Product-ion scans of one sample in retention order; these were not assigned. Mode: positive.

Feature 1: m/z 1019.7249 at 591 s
Peak, m/e, RelativeIntensity
1, 116.968, 5
2, 195.036, 100
3, 1019.719, 66

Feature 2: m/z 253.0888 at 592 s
Peak, m/e, RelativeIntensity
1, 59.063, 41
2, 88.938, 2
3, 114.952, 2
4, 116.968, 68
5, 134.979, 6
6, 152.990, 3
7, 195.036, 100
8, 253.091, 8

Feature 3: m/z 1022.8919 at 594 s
Peak, m/e, RelativeIntensity
1, 264.269, 8
2, 576.567, 4
3, 586.589, 5
4, 604.598, 13
5, 1004.878, 100
6, 1022.889, 37

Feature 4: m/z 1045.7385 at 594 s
Peak, m/e, RelativeIntensity
1, 116.968, 5
2, 195.036, 100
3, 604.602, 3
4, 1004.883, 5
5, 1045.729, 49

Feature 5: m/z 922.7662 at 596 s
Peak, m/e, RelativeIntensity
1, 467.372, 13
2, 477.391, 6
3, 493.387, 12
4, 503.408, 8
5, 507.370, 6
6, 575.502, 12
7, 577.516, 26
8, 603.528, 6
9, 777.679, 12
10, 922.760, 100

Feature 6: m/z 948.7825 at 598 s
Peak, m/e, RelativeIntensity
1, 491.369, 9
2, 493.387, 29
3, 503.408, 15
4, 505.422, 7
5, 601.516, 14
6, 603.532, 30
7, 763.664, 9
8, 792.665, 8
9, 803.697, 14
10, 948.779, 100

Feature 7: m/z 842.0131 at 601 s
Peak, m/e, RelativeIntensity
1, 184.072, 100
2, 545.472, 7
3, 569.446, 11
4, 575.499, 25
5, 575.523, 7
6, 599.502, 7
7, 823.704, 10
8, 824.047, 7
9, 827.731, 5
10, 838.972, 5

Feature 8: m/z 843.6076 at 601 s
Peak, m/e, RelativeIntensity
1, 184.074, 61
2, 546.455, 25
3, 547.473, 29
4, 569.458, 21
5, 570.459, 25
6, 573.486, 31
7, 575.502, 54
8, 576.502, 100
9, 602.523, 19
10, 826.701, 34

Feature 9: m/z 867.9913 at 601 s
Peak, m/e, RelativeIntensity
1, 523.465, 21
2, 547.472, 29
3, 569.458, 31
4, 571.473, 35
5, 576.490, 21
6, 597.488, 23
7, 599.506, 33
8, 601.516, 100
9, 623.503, 18
10, 684.602, 37

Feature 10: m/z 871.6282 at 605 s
Peak, m/e, RelativeIntensity
1, 572.473, 47
2, 573.484, 85
3, 574.486, 100
4, 575.500, 53
5, 576.503, 72
6, 597.485, 40
7, 598.488, 65
8, 599.500, 60
9, 600.502, 86
10, 854.724, 100

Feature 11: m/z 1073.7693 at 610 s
Peak, m/e, RelativeIntensity
1, 116.969, 5
2, 195.036, 100
3, 1073.761, 38

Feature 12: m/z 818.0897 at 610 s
Peak, m/e, RelativeIntensity
1, 124.999, 6
2, 184.072, 100
3, 185.077, 18
4, 521.453, 9
5, 522.459, 11
6, 524.476, 17
7, 550.491, 11
8, 578.528, 8
9, 633.565, 10
10, 760.578, 14

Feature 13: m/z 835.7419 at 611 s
Peak, m/e, RelativeIntensity
1, 524.477, 6
2, 536.475, 6
3, 547.471, 8
4, 548.476, 11
5, 549.489, 7
6, 550.488, 9
7, 564.504, 7
8, 575.499, 8
9, 576.507, 15
10, 835.742, 100

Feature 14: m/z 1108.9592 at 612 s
Peak, m/e, RelativeIntensity
1, 195.037, 7
2, 253.090, 28
3, 872.703, 16
4, 914.751, 9
5, 914.779, 7
6, 1073.961, 10
7, 1090.947, 54
8, 1091.966, 8
9, 1098.936, 17
10, 1108.962, 100

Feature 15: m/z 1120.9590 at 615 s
Peak, m/e, RelativeIntensity
1, 264.265, 2
2, 427.304, 3
3, 602.583, 4
4, 620.598, 2
5, 676.657, 10
6, 694.661, 7
7, 926.761, 3
8, 1102.951, 100
9, 1103.973, 2
10, 1120.957, 59

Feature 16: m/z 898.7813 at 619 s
Peak, m/e, RelativeIntensity
1, 263.236, 13
2, 339.288, 11
3, 575.499, 11
4, 599.495, 90
5, 601.511, 96
6, 603.525, 34
7, 625.515, 9
8, 863.741, 20
9, 881.747, 100
10, 898.772, 60

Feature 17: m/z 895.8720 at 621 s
Peak, m/e, RelativeIntensity
1, 239.236, 15
2, 265.254, 15
3, 549.480, 97
4, 551.502, 49
5, 575.496, 93
6, 577.513, 100
7, 603.530, 74
8, 712.620, 17
9, 836.621, 13
10, 836.646, 13

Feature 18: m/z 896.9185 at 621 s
Peak, m/e, RelativeIntensity
1, 293.226, 4
2, 311.236, 8
3, 313.274, 6
4, 551.502, 100
5, 575.501, 10
6, 597.484, 5
7, 599.496, 21
8, 601.516, 4
9, 623.501, 58
10, 879.737, 22

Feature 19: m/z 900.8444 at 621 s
Peak, m/e, RelativeIntensity
1, 184.073, 9
2, 599.500, 28
3, 600.504, 75
4, 601.509, 100
5, 602.519, 91
6, 603.522, 99
7, 604.536, 16
8, 605.538, 17
9, 865.753, 9
10, 883.761, 80

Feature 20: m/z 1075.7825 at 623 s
Peak, m/e, RelativeIntensity
1, 116.968, 5
2, 195.035, 100
3, 880.740, 4
4, 881.746, 15
5, 1057.908, 3
6, 1075.779, 98

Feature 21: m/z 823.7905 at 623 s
Peak, m/e, RelativeIntensity
1, 523.470, 20
2, 524.474, 35
3, 549.485, 60
4, 550.488, 100
5, 551.500, 21
6, 552.504, 40
7, 577.516, 19
8, 578.520, 48
9, 806.728, 3
10, 821.106, 2

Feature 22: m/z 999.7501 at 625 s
Peak, m/e, RelativeIntensity
1, 195.035, 100
2, 575.499, 7
3, 577.523, 6
4, 603.529, 16
5, 879.756, 7
6, 900.753, 7
7, 939.749, 29
8, 940.800, 9
9, 982.693, 7
10, 999.749, 96

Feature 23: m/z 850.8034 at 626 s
Peak, m/e, RelativeIntensity
1, 549.486, 10
2, 550.490, 28
3, 551.495, 37
4, 552.505, 30
5, 553.508, 30
6, 575.502, 24
7, 576.505, 84
8, 577.508, 100
9, 578.520, 25
10, 579.523, 28

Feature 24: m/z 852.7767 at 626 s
Peak, m/e, RelativeIntensity
1, 551.497, 6
2, 552.502, 9
3, 553.506, 11
4, 554.511, 7
5, 576.502, 8
6, 577.508, 19
7, 578.509, 24
8, 579.516, 20
9, 580.527, 6
10, 852.776, 100

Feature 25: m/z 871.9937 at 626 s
Peak, m/e, RelativeIntensity
1, 125.001, 5
2, 184.072, 100
3, 185.082, 8
4, 412.117, 3
5, 573.478, 10
6, 574.491, 15
7, 575.499, 13
8, 599.511, 4
9, 601.512, 3
10, 853.706, 13

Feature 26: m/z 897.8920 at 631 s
Peak, m/e, RelativeIntensity
1, 184.072, 22
2, 575.507, 15
3, 577.510, 17
4, 589.514, 100
5, 591.528, 53
6, 599.499, 36
7, 600.504, 62
8, 601.516, 79
9, 603.527, 88
10, 880.743, 34

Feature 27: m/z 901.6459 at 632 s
Peak, m/e, RelativeIntensity
1, 263.237, 7
2, 339.289, 7
3, 599.500, 13
4, 600.503, 21
5, 601.512, 89
6, 602.515, 100
7, 603.528, 67
8, 604.531, 70
9, 866.761, 10
10, 884.769, 59

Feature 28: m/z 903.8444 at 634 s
Peak, m/e, RelativeIntensity
1, 600.504, 2
2, 601.511, 13
3, 602.518, 44
4, 603.523, 87
5, 604.529, 100
6, 605.537, 38
7, 606.540, 32
8, 868.770, 3
9, 886.779, 24
10, 900.901, 2

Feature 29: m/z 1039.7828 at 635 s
Peak, m/e, RelativeIntensity
1, 116.965, 5
2, 184.073, 9
3, 195.035, 100
4, 845.674, 61
5, 845.703, 13
6, 857.731, 9
7, 881.749, 97
8, 986.777, 5
9, 1021.981, 8
10, 1039.783, 78

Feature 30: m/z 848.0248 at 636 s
Peak, m/e, RelativeIntensity
1, 184.074, 57
2, 548.472, 38
3, 549.493, 29
4, 550.490, 51
5, 574.486, 81
6, 575.504, 100
7, 576.500, 95
8, 577.503, 20
9, 662.606, 25
10, 830.737, 28

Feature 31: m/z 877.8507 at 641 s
Peak, m/e, RelativeIntensity
1, 575.500, 17
2, 576.503, 30
3, 577.512, 79
4, 578.515, 100
5, 579.529, 12
6, 580.532, 20
7, 603.528, 64
8, 604.531, 89
9, 606.547, 9
10, 860.771, 14

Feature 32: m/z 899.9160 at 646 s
Peak, m/e, RelativeIntensity
1, 184.073, 7
2, 599.501, 32
3, 600.506, 71
4, 601.516, 51
5, 602.520, 100
6, 603.533, 6
7, 604.538, 8
8, 617.551, 8
9, 869.751, 4
10, 882.757, 48

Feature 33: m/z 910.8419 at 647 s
Peak, m/e, RelativeIntensity
1, 313.253, 5
2, 563.537, 100
3, 564.541, 3
4, 565.542, 4
5, 589.559, 6
6, 611.538, 49
7, 625.515, 3
8, 637.552, 3
9, 651.533, 20
10, 893.790, 52

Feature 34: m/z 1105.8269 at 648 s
Peak, m/e, RelativeIntensity
1, 116.968, 5
2, 195.036, 81
3, 911.791, 14
4, 1105.821, 100

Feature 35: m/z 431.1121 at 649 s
Peak, m/e, RelativeIntensity
1, 116.969, 18
2, 134.978, 4
3, 195.036, 76
4, 237.083, 100
5, 431.113, 7

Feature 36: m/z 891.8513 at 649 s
Peak, m/e, RelativeIntensity
1, 577.514, 11
2, 578.521, 17
3, 590.519, 15
4, 591.532, 52
5, 592.535, 100
6, 594.549, 9
7, 603.532, 28
8, 604.535, 57
9, 617.549, 10
10, 618.551, 23

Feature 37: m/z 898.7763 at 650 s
Peak, m/e, RelativeIntensity
1, 184.073, 3
2, 263.238, 1
3, 599.501, 27
4, 600.498, 1
5, 601.515, 41
6, 603.531, 3
7, 863.735, 2
8, 881.755, 12
9, 898.779, 100

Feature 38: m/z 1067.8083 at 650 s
Peak, m/e, RelativeIntensity
1, 184.073, 8
2, 195.037, 25
3, 872.709, 7
4, 873.708, 100
5, 878.812, 2
6, 881.849, 3
7, 905.842, 2
8, 909.786, 23
9, 1049.991, 6

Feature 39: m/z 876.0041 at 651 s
Peak, m/e, RelativeIntensity
1, 575.499, 48
2, 576.504, 100
3, 577.518, 26
4, 578.518, 56
5, 601.513, 32
6, 602.520, 69
7, 603.534, 9
8, 604.537, 19
9, 690.643, 12
10, 858.753, 10

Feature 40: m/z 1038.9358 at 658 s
Peak, m/e, RelativeIntensity
1, 100.114, 5
2, 184.074, 4
3, 195.035, 5
4, 579.541, 2
5, 844.673, 60
6, 866.822, 2
7, 904.830, 2
8, 985.748, 2
9, 1003.754, 2
10, 1038.935, 100

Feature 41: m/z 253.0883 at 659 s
Peak, m/e, RelativeIntensity
1, 59.063, 49
2, 88.938, 3
3, 114.953, 3
4, 116.968, 81
5, 134.978, 6
6, 152.989, 3
7, 195.036, 100
8, 253.089, 11

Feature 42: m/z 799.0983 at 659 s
Peak, m/e, RelativeIntensity
1, 217.018, 56
2, 393.036, 2
3, 411.046, 100
4, 587.056, 5
5, 605.070, 36
6, 799.102, 16

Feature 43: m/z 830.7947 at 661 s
Peak, m/e, RelativeIntensity
1, 184.074, 3
2, 531.510, 7
3, 533.526, 53
4, 535.541, 11
5, 557.527, 9
6, 559.541, 32
7, 561.559, 2
8, 689.640, 13
9, 813.767, 10
10, 830.788, 100

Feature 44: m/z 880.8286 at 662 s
Peak, m/e, RelativeIntensity
1, 267.268, 3
2, 535.542, 6
3, 551.500, 8
4, 577.678, 2
5, 579.529, 100
6, 593.547, 5
7, 607.560, 78
8, 877.998, 3
9, 880.822, 67

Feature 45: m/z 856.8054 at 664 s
Peak, m/e, RelativeIntensity
1, 184.073, 1
2, 557.525, 9
3, 559.542, 62
4, 561.557, 9
5, 839.782, 16
6, 856.803, 100

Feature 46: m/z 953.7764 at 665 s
Peak, m/e, RelativeIntensity
1, 577.519, 4
2, 603.531, 11
3, 605.541, 12
4, 631.561, 12
5, 633.575, 15
6, 635.594, 2
7, 659.600, 6
8, 759.585, 2
9, 871.756, 2
10, 953.786, 100

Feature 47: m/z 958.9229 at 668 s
Peak, m/e, RelativeIntensity
1, 575.500, 13
2, 601.516, 28
3, 603.531, 59
4, 629.547, 9
5, 631.562, 42
6, 657.578, 14
7, 659.592, 100
8, 661.609, 40
9, 685.609, 15
10, 941.848, 17

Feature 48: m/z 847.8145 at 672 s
Peak, m/e, RelativeIntensity
1, 548.471, 50
2, 549.482, 35
3, 550.488, 58
4, 573.486, 30
5, 574.491, 70
6, 575.500, 49
7, 576.503, 100
8, 602.520, 24
9, 662.614, 62
10, 789.612, 28

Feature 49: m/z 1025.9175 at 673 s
Peak, m/e, RelativeIntensity
1, 59.063, 4
2, 195.036, 17
3, 831.671, 2
4, 882.761, 1
5, 895.813, 1
6, 909.760, 1
7, 943.754, 1
8, 965.780, 1
9, 1022.624, 1
10, 1025.912, 100

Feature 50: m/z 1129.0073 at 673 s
Peak, m/e, RelativeIntensity
1, 573.486, 9
2, 575.501, 21
3, 577.515, 11
4, 601.513, 10
5, 603.530, 6
6, 829.716, 14
7, 831.739, 5
8, 855.737, 36
9, 857.750, 5
10, 1129.003, 100

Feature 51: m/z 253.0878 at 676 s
Peak, m/e, RelativeIntensity
1, 59.064, 50
2, 88.937, 3
3, 114.954, 3
4, 116.969, 81
5, 134.979, 7
6, 152.990, 3
7, 195.037, 100
8, 253.090, 10

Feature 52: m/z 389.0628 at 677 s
Peak, m/e, RelativeIntensity
1, 116.968, 28
2, 134.979, 4
3, 152.989, 2
4, 195.036, 100
5, 371.054, 18
6, 389.063, 6

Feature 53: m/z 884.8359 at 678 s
Peak, m/e, RelativeIntensity
1, 184.073, 2
2, 535.545, 9
3, 561.558, 3
4, 585.560, 10
5, 587.501, 1
6, 587.573, 49
7, 589.584, 6
8, 611.575, 3
9, 867.810, 17
10, 884.835, 100

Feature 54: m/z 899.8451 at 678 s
Peak, m/e, RelativeIntensity
1, 59.063, 4
2, 184.073, 4
3, 599.501, 34
4, 600.504, 69
5, 601.517, 52
6, 602.520, 100
7, 603.526, 5
8, 604.538, 8
9, 864.754, 3
10, 882.754, 49

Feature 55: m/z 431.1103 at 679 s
Peak, m/e, RelativeIntensity
1, 116.968, 18
2, 134.980, 4
3, 195.036, 71
4, 237.083, 100
5, 431.110, 8

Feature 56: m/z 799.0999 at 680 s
Peak, m/e, RelativeIntensity
1, 217.018, 59
2, 393.037, 3
3, 411.046, 100
4, 587.063, 5
5, 605.072, 33
6, 799.098, 21

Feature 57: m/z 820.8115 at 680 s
Peak, m/e, RelativeIntensity
1, 521.528, 31
2, 547.469, 18
3, 547.542, 41
4, 549.487, 20
5, 549.558, 53
6, 561.559, 8
7, 575.503, 16
8, 575.571, 13
9, 762.589, 8
10, 820.807, 100

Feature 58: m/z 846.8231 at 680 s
Peak, m/e, RelativeIntensity
1, 184.072, 6
2, 547.541, 27
3, 549.557, 66
4, 573.481, 6
5, 573.557, 37
6, 575.500, 8
7, 575.572, 27
8, 601.517, 6
9, 661.609, 19
10, 846.816, 100

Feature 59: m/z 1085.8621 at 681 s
Peak, m/e, RelativeIntensity
1, 116.968, 6
2, 195.036, 88
3, 786.780, 3
4, 891.730, 3
5, 891.777, 4
6, 891.818, 5
7, 1025.689, 4
8, 1025.821, 3
9, 1069.002, 5
10, 1085.850, 100

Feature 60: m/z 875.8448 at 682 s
Peak, m/e, RelativeIntensity
1, 575.502, 54
2, 576.506, 100
3, 577.517, 35
4, 578.521, 61
5, 601.519, 35
6, 602.522, 75
7, 603.534, 12
8, 604.536, 27
9, 690.646, 32
10, 858.760, 17

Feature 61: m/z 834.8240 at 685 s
Peak, m/e, RelativeIntensity
1, 257.247, 2
2, 533.523, 4
3, 535.542, 100
4, 561.558, 85
5, 563.574, 14
6, 589.591, 3
7, 817.791, 5
8, 834.821, 70

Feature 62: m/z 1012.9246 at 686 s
Peak, m/e, RelativeIntensity
1, 195.035, 6
2, 599.496, 2
3, 601.512, 14
4, 629.550, 2
5, 687.624, 2
6, 689.638, 1
7, 713.636, 18
8, 715.652, 19
9, 995.893, 8
10, 1012.918, 100

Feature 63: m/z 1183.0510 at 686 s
Peak, m/e, RelativeIntensity
1, 601.515, 22
2, 603.529, 25
3, 605.546, 3
4, 865.757, 2
5, 881.755, 4
6, 883.765, 37
7, 885.780, 6
8, 909.773, 2
9, 1166.024, 5
10, 1183.048, 100

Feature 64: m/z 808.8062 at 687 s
Peak, m/e, RelativeIntensity
1, 257.248, 2
2, 535.544, 100
3, 563.576, 5
4, 808.805, 57

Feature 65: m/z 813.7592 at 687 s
Peak, m/e, RelativeIntensity
1, 184.073, 49
2, 207.999, 2
3, 265.271, 1
4, 628.534, 1
5, 633.632, 1
6, 795.684, 6
7, 811.093, 1
8, 813.760, 100

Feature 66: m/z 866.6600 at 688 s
Peak, m/e, RelativeIntensity
1, 537.523, 4
2, 551.499, 7
3, 565.551, 25
4, 579.532, 23
5, 593.585, 100
6, 607.562, 3
7, 683.588, 4
8, 807.585, 5
9, 849.828, 11
10, 866.654, 58

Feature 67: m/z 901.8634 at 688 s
Peak, m/e, RelativeIntensity
1, 59.063, 7
2, 184.073, 4
3, 600.504, 2
4, 601.516, 52
5, 602.521, 100
6, 603.534, 26
7, 604.537, 50
8, 866.767, 3
9, 884.777, 17
10, 898.914, 2

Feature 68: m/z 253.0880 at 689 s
Peak, m/e, RelativeIntensity
1, 59.063, 49
2, 88.938, 3
3, 114.952, 3
4, 116.969, 79
5, 134.979, 6
6, 152.990, 3
7, 195.037, 100
8, 253.090, 12

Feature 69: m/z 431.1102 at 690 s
Peak, m/e, RelativeIntensity
1, 116.968, 19
2, 134.978, 3
3, 195.036, 72
4, 237.083, 100
5, 431.112, 9

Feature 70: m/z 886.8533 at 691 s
Peak, m/e, RelativeIntensity
1, 184.073, 4
2, 265.255, 2
3, 559.543, 2
4, 587.573, 50
5, 589.519, 2
6, 589.590, 70
7, 601.514, 2
8, 615.607, 2
9, 869.826, 10
10, 886.854, 100

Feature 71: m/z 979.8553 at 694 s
Peak, m/e, RelativeIntensity
1, 59.064, 1
2, 711.623, 1
3, 835.606, 2
4, 835.641, 1
5, 894.684, 18
6, 897.712, 1
7, 897.823, 3
8, 919.613, 1
9, 920.719, 1
10, 979.853, 100

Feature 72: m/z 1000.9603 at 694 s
Peak, m/e, RelativeIntensity
1, 100.114, 6
2, 195.034, 5
3, 601.518, 81
4, 603.542, 10
5, 629.556, 6
6, 701.641, 100
7, 703.655, 77
8, 729.672, 6
9, 982.979, 10
10, 983.901, 13

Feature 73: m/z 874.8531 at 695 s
Peak, m/e, RelativeIntensity
1, 547.546, 8
2, 575.501, 69
3, 575.571, 100
4, 577.518, 79
5, 577.586, 15
6, 601.518, 95
7, 603.534, 17
8, 603.605, 37
9, 689.642, 49
10, 857.756, 19

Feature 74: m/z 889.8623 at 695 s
Peak, m/e, RelativeIntensity
1, 59.063, 12
2, 589.516, 5
3, 590.523, 9
4, 590.596, 4
5, 591.536, 2
6, 592.536, 3
7, 602.520, 3
8, 604.533, 4
9, 704.656, 3
10, 889.855, 100

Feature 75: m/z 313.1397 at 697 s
Peak, m/e, RelativeIntensity
1, 59.063, 7
2, 91.055, 100
3, 105.027, 10
4, 149.024, 98
5, 205.084, 36
6, 226.983, 8
7, 269.029, 12
8, 295.085, 18
9, 296.212, 20
10, 313.142, 23

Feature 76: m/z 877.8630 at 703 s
Peak, m/e, RelativeIntensity
1, 575.503, 3
2, 576.505, 5
3, 577.517, 52
4, 578.521, 100
5, 579.528, 3
6, 580.537, 4
7, 603.531, 31
8, 604.536, 65
9, 606.548, 2
10, 860.781, 4

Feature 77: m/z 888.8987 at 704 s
Peak, m/e, RelativeIntensity
1, 533.527, 8
2, 547.543, 3
3, 561.557, 14
4, 589.518, 3
5, 589.590, 100
6, 591.604, 7
7, 603.602, 3
8, 615.610, 2
9, 617.621, 34
10, 871.843, 6

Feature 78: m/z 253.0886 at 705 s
Peak, m/e, RelativeIntensity
1, 59.063, 48
2, 88.938, 3
3, 114.953, 3
4, 116.968, 78
5, 134.979, 7
6, 152.989, 3
7, 195.036, 100
8, 253.090, 12

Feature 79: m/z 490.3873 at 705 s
Peak, m/e, RelativeIntensity
1, 100.113, 63
2, 195.036, 42
3, 196.040, 18
4, 237.082, 45
5, 238.089, 44
6, 296.139, 29
7, 432.108, 12
8, 455.342, 10
9, 473.397, 14
10, 490.387, 100

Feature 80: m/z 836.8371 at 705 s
Peak, m/e, RelativeIntensity
1, 507.512, 5
2, 521.525, 3
3, 535.543, 18
4, 563.499, 3
5, 563.574, 100
6, 577.586, 6
7, 591.603, 7
8, 653.604, 8
9, 777.596, 11
10, 836.836, 73

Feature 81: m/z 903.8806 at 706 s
Peak, m/e, RelativeIntensity
1, 59.063, 3
2, 601.516, 4
3, 602.519, 8
4, 603.532, 52
5, 604.536, 100
6, 605.546, 4
7, 606.549, 7
8, 886.789, 6

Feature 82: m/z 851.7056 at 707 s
Peak, m/e, RelativeIntensity
1, 550.563, 6
2, 551.499, 16
3, 552.505, 30
4, 564.578, 7
5, 577.515, 39
6, 577.591, 7
7, 578.519, 89
8, 578.588, 18
9, 592.606, 6
10, 851.703, 100

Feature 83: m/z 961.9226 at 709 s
Peak, m/e, RelativeIntensity
1, 59.063, 6
2, 101.116, 1
3, 754.529, 2
4, 837.706, 1
5, 879.734, 35
6, 903.747, 1
7, 903.784, 1
8, 944.803, 1
9, 951.863, 2
10, 961.916, 100

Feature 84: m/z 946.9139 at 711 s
Peak, m/e, RelativeIntensity
1, 591.568, 6
2, 603.532, 6
3, 619.600, 74
4, 645.617, 4
5, 647.632, 60
6, 649.644, 5
7, 659.593, 10
8, 673.646, 11
9, 929.885, 12
10, 946.905, 100

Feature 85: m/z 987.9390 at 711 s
Peak, m/e, RelativeIntensity
1, 59.063, 5
2, 100.111, 2
3, 604.520, 1
4, 688.620, 1
5, 881.736, 1
6, 881.790, 1
7, 902.741, 1
8, 905.752, 33
9, 927.639, 2
10, 987.932, 100

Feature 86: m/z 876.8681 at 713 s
Peak, m/e, RelativeIntensity
1, 533.528, 8
2, 547.542, 8
3, 561.558, 7
4, 576.502, 7
5, 577.517, 100
6, 577.584, 18
7, 579.527, 7
8, 603.533, 68
9, 603.603, 7
10, 605.620, 28

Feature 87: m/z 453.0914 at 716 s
Peak, m/e, RelativeIntensity
1, 217.018, 32
2, 259.065, 100
3, 453.095, 27

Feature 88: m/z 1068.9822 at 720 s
Peak, m/e, RelativeIntensity
1, 195.036, 1
2, 573.486, 3
3, 601.515, 16
4, 769.702, 20
5, 771.717, 19
6, 797.730, 4
7, 873.702, 1
8, 874.709, 3
9, 1051.955, 5
10, 1068.985, 100

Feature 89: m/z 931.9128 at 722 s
Peak, m/e, RelativeIntensity
1, 59.063, 7
2, 184.073, 2
3, 603.532, 3
4, 604.536, 5
5, 631.563, 5
6, 632.565, 10
7, 872.702, 2
8, 873.709, 24
9, 914.819, 1
10, 931.906, 100

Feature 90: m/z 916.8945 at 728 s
Peak, m/e, RelativeIntensity
1, 59.063, 20
2, 559.543, 6
3, 561.559, 17
4, 589.588, 9
5, 603.536, 6
6, 617.549, 12
7, 617.619, 49
8, 619.635, 9
9, 645.651, 30
10, 916.902, 100

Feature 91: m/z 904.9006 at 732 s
Peak, m/e, RelativeIntensity
1, 547.545, 8
2, 561.558, 29
3, 575.574, 22
4, 603.531, 49
5, 604.536, 42
6, 605.544, 100
7, 605.619, 54
8, 617.621, 7
9, 631.638, 9
10, 633.653, 14

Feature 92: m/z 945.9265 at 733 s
Peak, m/e, RelativeIntensity
1, 59.063, 17
2, 88.077, 2
3, 846.691, 1
4, 887.721, 2
5, 909.778, 1
6, 942.891, 1
7, 945.925, 100

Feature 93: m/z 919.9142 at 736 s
Peak, m/e, RelativeIntensity
1, 59.063, 14
2, 575.571, 5
3, 576.580, 7
4, 590.593, 6
5, 619.638, 7
6, 620.640, 13
7, 646.654, 5
8, 832.587, 16
9, 837.679, 12
10, 919.911, 100

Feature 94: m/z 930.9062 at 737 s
Peak, m/e, RelativeIntensity
1, 184.073, 10
2, 575.572, 15
3, 587.573, 9
4, 603.531, 25
5, 603.599, 7
6, 631.562, 45
7, 631.634, 46
8, 659.666, 18
9, 872.703, 87
10, 930.911, 100

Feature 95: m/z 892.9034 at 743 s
Peak, m/e, RelativeIntensity
1, 535.543, 15
2, 549.558, 26
3, 563.575, 29
4, 577.590, 7
5, 591.607, 6
6, 605.621, 16
7, 619.637, 31
8, 633.651, 4
9, 833.601, 4
10, 892.897, 100

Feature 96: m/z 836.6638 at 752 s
Peak, m/e, RelativeIntensity
1, 537.484, 2
2, 563.498, 4
3, 577.512, 2
4, 651.533, 4
5, 653.599, 9
6, 749.489, 1
7, 773.516, 2
8, 776.582, 2
9, 777.593, 18
10, 836.666, 100

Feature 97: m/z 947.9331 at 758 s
Peak, m/e, RelativeIntensity
1, 59.063, 9
2, 88.077, 3
3, 577.509, 2
4, 590.590, 1
5, 604.609, 1
6, 648.673, 2
7, 753.570, 2
8, 879.730, 2
9, 887.603, 3
10, 947.941, 100

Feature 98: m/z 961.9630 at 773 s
Peak, m/e, RelativeIntensity
1, 59.063, 5
2, 590.603, 1
3, 604.535, 2
4, 689.642, 2
5, 837.674, 2
6, 879.735, 35
7, 903.737, 2
8, 926.794, 4
9, 944.802, 3
10, 961.960, 100

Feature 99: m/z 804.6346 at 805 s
Peak, m/e, RelativeIntensity
1, 689.641, 100
2, 787.623, 3
3, 804.642, 31

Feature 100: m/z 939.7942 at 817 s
Peak, m/e, RelativeIntensity
1, 59.063, 6
2, 745.620, 1
3, 854.729, 2
4, 862.458, 1
5, 879.529, 1
6, 879.833, 1
7, 881.677, 1
8, 881.756, 4
9, 939.807, 100

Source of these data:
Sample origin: Mus musculus
Time: 36 weeks of age
Method: QTOF positive mode
Material: sciatic nerve
Genotype: db/+ heterozygote
Strain: BL6 (C57BL/6J)
Treatment: high-fat diet (54% kcal lard)
Data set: Metabolomics Workbench ST000780 - GNPS - High fat diet and sciatic nerves functions
Accession: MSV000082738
